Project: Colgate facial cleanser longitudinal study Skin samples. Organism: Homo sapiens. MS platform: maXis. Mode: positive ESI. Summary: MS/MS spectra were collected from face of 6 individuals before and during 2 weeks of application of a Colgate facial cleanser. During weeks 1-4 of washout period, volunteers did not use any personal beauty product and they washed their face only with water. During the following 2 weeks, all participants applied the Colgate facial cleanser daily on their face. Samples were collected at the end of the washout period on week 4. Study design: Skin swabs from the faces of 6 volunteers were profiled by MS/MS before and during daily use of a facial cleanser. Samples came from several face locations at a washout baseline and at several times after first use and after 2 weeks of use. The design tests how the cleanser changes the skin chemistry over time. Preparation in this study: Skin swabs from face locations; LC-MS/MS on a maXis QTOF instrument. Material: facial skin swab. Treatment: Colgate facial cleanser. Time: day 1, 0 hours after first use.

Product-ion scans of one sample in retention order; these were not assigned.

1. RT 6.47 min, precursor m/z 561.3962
#MZ	RelativeIntensity %
85.029	6.2
121.099	5.3
133.100	9.3
167.104	6.3
177.110	9.2
195.138	9.9
197.122	5.0
209.115	6.3
221.136	11.1
227.130	5.7
241.102	7.0
247.091	5.5
265.109	6.6
267.154	9.1
269.101	5.3
293.173	5.8
319.189	14.6
319.226	6.4
337.225	5.0
349.257	5.4
376.169	4.9
445.249	6.5
499.337	6.2
524.392	6.2
543.359	6.9
559.327	11.8
559.389	6.9
561.395	100.0

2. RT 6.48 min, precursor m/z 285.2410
#MZ	RelativeIntensity %
95.084	5.6
109.099	15.0
133.102	8.6
165.156	7.9
177.171	14.1
197.150	4.9
207.989	4.0
209.157	8.3
209.190	9.0
210.194	11.7
213.183	11.9
225.084	7.0
227.200	25.2
229.216	5.2
230.102	7.9
235.201	4.5
236.204	7.9
239.034	4.5
241.236	10.6
243.229	8.3
248.238	6.7
249.143	4.9
265.244	9.0
266.249	10.6
267.194	10.4
267.225	8.8
285.238	100.0

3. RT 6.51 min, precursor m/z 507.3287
#MZ	RelativeIntensity %
89.060	10.1
135.075	6.2
147.109	6.8
155.115	5.9
163.150	6.9
181.084	7.4
184.105	8.0
187.076	6.3
203.118	6.8
218.195	5.3
237.183	5.5
259.121	5.3
282.195	6.4
287.144	10.5
291.186	7.1
305.186	7.5
318.212	7.0
318.242	8.2
327.208	5.3
343.141	8.1
421.239	6.4
437.355	5.9
445.304	8.9
473.355	6.0
485.298	5.5
490.350	5.6
505.294	10.0
507.329	100.0

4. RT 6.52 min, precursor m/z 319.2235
#MZ	RelativeIntensity %
149.094	3.7
152.099	3.0
156.104	3.9
185.003	5.1
205.015	2.7
217.161	0.9
257.133	4.0
259.155	2.6
261.215	2.8
264.243	3.1
297.113	4.3
301.173	4.9
317.133	3.5
319.220	100.0

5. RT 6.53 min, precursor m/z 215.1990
#MZ	RelativeIntensity %
128.110	21.3
133.928	20.4
168.135	15.7
182.149	20.0
197.127	25.1
199.135	22.6
215.197	100.0

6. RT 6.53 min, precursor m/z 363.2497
#MZ	RelativeIntensity %
141.091	9.5
161.093	5.4
175.072	9.6
177.036	9.6
239.047	4.8
242.214	6.8
257.249	6.0
261.185	1.8
277.093	5.0
281.112	4.9
282.236	4.1
287.076	5.5
295.184	1.8
299.137	6.2
360.731	7.9
361.234	12.1
363.247	100.0

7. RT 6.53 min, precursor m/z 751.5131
#MZ	RelativeIntensity %
165.099	1.4
177.091	1.3
200.107	1.4
204.058	1.4
227.132	1.6
247.172	1.2
253.215	3.2
270.125	1.1
277.185	1.5
279.153	1.4
292.209	1.3
293.205	1.7
298.252	1.4
325.264	1.3
373.274	1.2
387.249	1.4
402.196	1.3
427.218	3.4
451.183	1.3
451.232	1.9
453.294	1.4
507.223	1.2
748.468	1.2
748.570	1.2
749.424	2.3
749.464	2.8
749.559	1.3
751.517	100.0

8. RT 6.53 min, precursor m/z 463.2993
#MZ	RelativeIntensity %
89.055	18.5
101.066	15.1
133.081	31.9
147.119	20.9
160.081	18.3
173.115	17.2
183.115	15.7
219.099	14.6
271.095	14.4
272.193	17.0
273.101	15.7
281.137	17.0
293.130	15.1
325.276	18.3
327.202	18.3
330.251	16.5
335.203	14.1
346.241	15.9
351.207	15.1
367.177	16.5
383.305	30.0
398.341	17.7
413.319	17.2
422.193	14.1
424.188	14.9
425.326	15.9
461.286	33.2
463.298	100.0

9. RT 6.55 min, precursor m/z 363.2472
#MZ	RelativeIntensity %
113.128	1.9
189.160	2.2
195.095	1.6
206.158	2.4
209.044	1.3
209.108	2.7
218.160	1.7
223.129	3.8
233.225	1.8
238.112	3.1
243.164	1.0
249.023	1.8
263.153	2.4
265.149	2.2
273.248	3.0
285.246	2.2
298.132	2.0
299.126	5.3
300.138	3.2
315.184	2.7
333.232	2.4
337.135	1.6
361.168	1.6
361.196	1.4
361.238	6.1
363.246	100.0

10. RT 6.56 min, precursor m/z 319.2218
#MZ	RelativeIntensity %
123.077	14.2
124.145	4.0
151.113	20.7
177.136	18.5
205.008	20.7
216.096	20.7
233.144	9.8
257.100	16.4
277.098	21.1
285.239	25.8
289.177	9.8
297.062	14.6
297.138	18.5
303.244	14.9
315.848	9.1
317.105	15.3
317.204	17.1
319.218	100.0

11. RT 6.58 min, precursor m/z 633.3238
#MZ	RelativeIntensity %
89.060	4.8
118.082	3.9
159.110	4.1
161.131	5.2
181.086	4.8
184.072	4.7
191.178	4.1
193.121	4.4
223.130	4.8
227.126	5.0
239.087	4.8
250.140	4.8
295.128	4.8
295.256	4.0
299.192	4.0
337.104	7.9
351.167	4.4
363.271	4.6
365.129	5.3
441.195	4.1
513.368	8.3
553.427	7.1
554.437	4.7
555.391	4.5
599.359	4.4
631.375	8.6
631.415	6.9
633.324	100.0

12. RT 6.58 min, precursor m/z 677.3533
#MZ	RelativeIntensity %
85.067	3.2
109.069	3.9
127.083	3.1
137.096	3.3
141.089	7.1
147.115	3.0
189.112	3.5
209.149	2.7
293.200	2.9
303.200	2.8
319.258	2.9
325.272	8.4
337.098	4.1
365.258	4.4
427.206	5.3
439.200	6.5
465.295	2.8
473.372	2.7
557.391	7.6
595.435	3.5
597.456	5.7
598.462	3.3
629.412	2.7
662.425	3.7
674.423	7.5
675.411	3.3
675.450	5.0
677.351	100.0

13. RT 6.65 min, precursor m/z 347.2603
#MZ	RelativeIntensity %
88.074	17.7
93.065	5.7
106.085	66.6
107.065	7.1
107.088	18.1
111.120	10.6
147.063	8.2
184.140	7.6
193.155	5.4
203.180	6.6
219.209	6.6
236.168	6.7
281.241	11.2
284.266	34.1
285.267	15.1
293.068	9.2
301.216	95.6
302.031	6.6
302.216	13.2
303.160	12.4
303.220	10.6
315.082	10.4
316.244	8.1
327.308	19.0
344.335	7.0
345.240	20.2
345.316	100.0
347.260	47.7

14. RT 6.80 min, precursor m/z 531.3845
#MZ	RelativeIntensity %
95.085	1.9
123.118	3.3
133.085	2.9
133.100	2.2
151.109	2.2
157.099	2.0
164.147	2.0
177.110	2.3
195.122	8.7
203.180	2.9
219.174	2.5
233.076	2.2
257.149	1.8
268.184	1.7
315.198	1.8
333.166	1.8
391.340	32.0
392.344	7.7
393.344	1.8
411.329	1.8
435.316	1.8
435.369	4.4
445.168	1.7
449.246	2.0
452.390	3.1
469.332	4.2
529.346	6.3
531.387	100.0

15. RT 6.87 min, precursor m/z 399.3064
#MZ	RelativeIntensity %
107.074	10.6
125.056	4.0
141.089	3.5
153.085	2.5
167.184	2.3
187.024	3.3
193.085	2.9
201.153	2.7
205.036	2.7
211.125	2.9
218.196	3.7
228.059	2.5
239.089	4.2
253.139	3.1
257.186	4.5
293.003	3.1
293.210	3.8
296.291	11.3
297.295	2.9
298.253	3.8
309.290	3.0
339.259	3.0
379.244	3.1
380.276	3.0
383.302	2.5
397.192	8.6
397.261	4.3
399.304	100.0

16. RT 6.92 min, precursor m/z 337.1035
#MZ	RelativeIntensity %
127.146	3.9
151.014	1.4
163.104	3.5
165.007	1.7
165.085	4.7
170.990	4.0
205.057	3.5
215.037	3.4
251.167	2.9
253.092	4.1
256.267	2.1
281.211	2.3
295.131	2.9
295.222	9.2
307.766	1.7
311.130	2.1
313.144	22.8
314.156	10.3
315.145	3.5
316.143	2.5
322.321	4.3
325.328	1.7
335.113	2.7
335.149	5.3
335.166	6.8
335.228	3.4
335.252	12.9
337.104	100.0

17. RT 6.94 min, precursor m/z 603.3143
#MZ	RelativeIntensity %
221.076	0.5
239.085	1.4
243.119	0.6
265.104	0.9
313.148	0.7
327.195	0.8
347.253	0.5
392.281	0.6
483.363	4.4
484.368	1.9
485.371	0.6
523.353	1.8
523.422	0.6
524.364	0.9
524.423	0.6
603.313	100.0

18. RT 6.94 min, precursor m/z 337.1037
#MZ	RelativeIntensity %
107.083	6.5
163.112	6.2
167.052	4.6
187.151	4.1
214.090	4.5
215.036	3.8
239.074	3.8
245.119	4.2
275.185	3.3
275.231	6.0
277.147	5.1
281.153	4.0
293.126	8.0
295.101	4.6
295.126	3.5
295.215	9.1
297.241	5.3
298.083	3.2
299.167	3.0
312.167	6.0
313.151	28.7
314.143	3.1
317.202	2.8
335.146	3.2
335.174	3.2
335.215	9.1
335.251	11.6
337.105	100.0

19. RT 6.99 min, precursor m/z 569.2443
#MZ	RelativeIntensity %
91.052	5.1
137.100	5.9
153.104	5.4
160.993	6.0
191.092	5.5
195.096	5.2
205.017	5.5
233.093	5.3
235.111	5.3
249.039	8.6
255.230	27.3
281.250	5.6
310.309	5.2
314.222	5.8
323.273	6.0
371.201	5.2
375.212	6.9
401.226	6.5
402.198	5.4
413.121	5.6
431.249	5.4
439.283	5.6
445.271	12.7
489.286	100.0
490.286	12.2
491.295	9.9
553.427	9.8
569.245	74.4

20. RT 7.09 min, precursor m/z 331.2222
#MZ	RelativeIntensity %
89.056	3.9
94.033	3.5
109.099	2.9
111.112	3.0
113.130	3.7
135.114	3.2
151.095	6.1
155.113	5.1
175.026	4.1
178.976	3.0
183.136	2.6
197.078	2.5
211.005	3.1
211.206	4.2
211.239	11.5
221.223	5.1
232.017	3.5
239.231	3.1
255.129	5.7
263.234	4.2
269.168	4.2
271.228	3.6
312.294	3.2
313.210	2.6
313.273	8.4
317.183	2.7
329.155	4.4
331.223	100.0

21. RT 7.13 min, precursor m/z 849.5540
#MZ	RelativeIntensity %
187.101	3.3
207.140	3.0
245.178	3.8
317.182	3.4
347.249	3.6
359.947	3.3
360.939	5.2
371.232	3.4
389.231	13.4
390.243	6.2
433.305	3.2
442.001	4.6
455.214	3.6
469.194	3.2
619.401	3.1
655.954	5.2
675.965	5.6
696.004	3.0
765.525	18.7
766.535	22.6
767.474	7.8
767.515	9.5
768.467	4.1
768.558	5.0
808.002	35.6
831.501	3.7
847.515	3.7
849.554	100.0

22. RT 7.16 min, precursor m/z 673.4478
#MZ	RelativeIntensity %
112.036	1.6
125.061	2.6
135.124	1.5
167.104	1.8
188.130	1.5
194.094	1.5
199.171	1.4
221.156	1.8
257.160	1.7
257.222	1.5
283.153	1.3
329.187	1.7
333.154	2.1
345.226	1.8
347.253	11.2
351.249	1.3
419.226	2.6
447.277	1.3
453.305	1.5
469.361	1.5
485.322	2.1
518.344	1.5
547.379	1.4
657.459	1.4
670.327	1.5
670.418	2.6
671.432	2.5
673.451	100.0

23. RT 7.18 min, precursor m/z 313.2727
#MZ	RelativeIntensity %
94.037	8.7
119.081	7.2
123.119	12.1
125.090	18.1
161.101	12.0
166.130	9.6
171.138	10.0
176.981	6.9
183.172	8.7
195.071	14.5
205.191	7.8
237.226	8.7
239.233	14.9
245.223	6.5
255.106	5.8
257.243	7.4
275.271	8.5
276.267	8.2
283.260	6.5
294.173	2.2
295.163	12.3
311.172	21.6
311.247	4.5
313.270	100.0

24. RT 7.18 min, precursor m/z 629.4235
#MZ	RelativeIntensity %
125.093	1.8
138.138	1.9
159.113	1.7
185.139	2.0
195.134	1.7
197.137	1.7
207.135	1.9
211.116	2.2
223.122	1.9
240.230	2.3
261.140	1.7
275.124	2.0
282.257	2.3
291.080	1.9
305.138	1.9
309.145	1.7
311.219	1.9
315.184	2.0
319.230	2.8
321.170	2.1
329.148	2.0
329.206	2.5
338.104	1.9
375.199	1.8
389.232	2.0
599.389	2.3
627.408	3.6
629.425	100.0

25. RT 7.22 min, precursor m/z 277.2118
#MZ	RelativeIntensity %
120.047	10.0
138.054	2.1
148.121	5.8
167.107	3.0
177.163	7.9
179.086	6.3
205.192	4.4
215.121	6.6
218.157	5.8
222.124	2.0
236.127	2.6
259.193	5.3
277.209	100.0

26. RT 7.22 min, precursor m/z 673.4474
#MZ	RelativeIntensity %
101.069	1.8
133.088	3.2
137.128	1.5
161.090	1.7
189.106	1.8
191.101	1.6
237.109	1.8
282.134	1.9
297.144	1.7
303.217	1.5
309.148	1.7
331.208	1.5
339.298	1.7
347.255	7.8
349.269	2.4
350.271	1.5
351.221	1.8
359.223	1.6
365.269	1.9
370.248	1.9
407.314	1.6
421.308	1.7
467.356	2.1
487.333	1.6
501.336	1.5
670.430	2.2
671.463	2.1
673.453	100.0

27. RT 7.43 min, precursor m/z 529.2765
#MZ	RelativeIntensity %
107.067	0.8
117.087	1.3
126.062	1.3
133.085	3.0
134.085	0.8
141.085	0.9
157.096	0.9
189.127	0.9
190.169	1.0
199.100	0.9
209.155	0.8
239.148	7.8
240.149	2.0
294.143	0.9
299.292	1.4
331.186	0.9
343.325	1.8
405.299	1.6
409.333	1.5
449.384	32.8
450.338	1.3
450.387	7.7
451.396	2.0
469.343	1.0
527.189	0.8
527.335	1.1
527.361	0.9
529.278	100.0

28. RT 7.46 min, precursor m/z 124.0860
#MZ	RelativeIntensity %
123.078	3.1
123.096	16.2
123.967	10.7
124.087	100.0

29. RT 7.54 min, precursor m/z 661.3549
#MZ	RelativeIntensity %
239.086	1.7
243.116	0.6
265.099	0.7
541.404	10.2
542.407	4.2
543.413	0.8
557.399	0.5
581.398	0.7
582.461	0.6
659.417	0.8
661.353	100.0

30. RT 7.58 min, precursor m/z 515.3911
#MZ	RelativeIntensity %
95.085	2.2
99.044	1.5
123.036	1.7
133.080	1.2
175.096	1.2
181.085	1.7
189.111	1.3
212.207	1.2
213.113	1.3
214.218	1.6
257.241	4.0
260.138	1.3
265.218	1.5
269.220	1.6
275.108	1.2
276.101	1.7
289.142	1.9
303.205	1.3
329.248	1.3
414.271	1.3
419.377	2.7
455.314	1.3
495.339	1.3
496.421	2.6
512.331	1.3
513.215	2.3
513.336	15.7
515.388	100.0
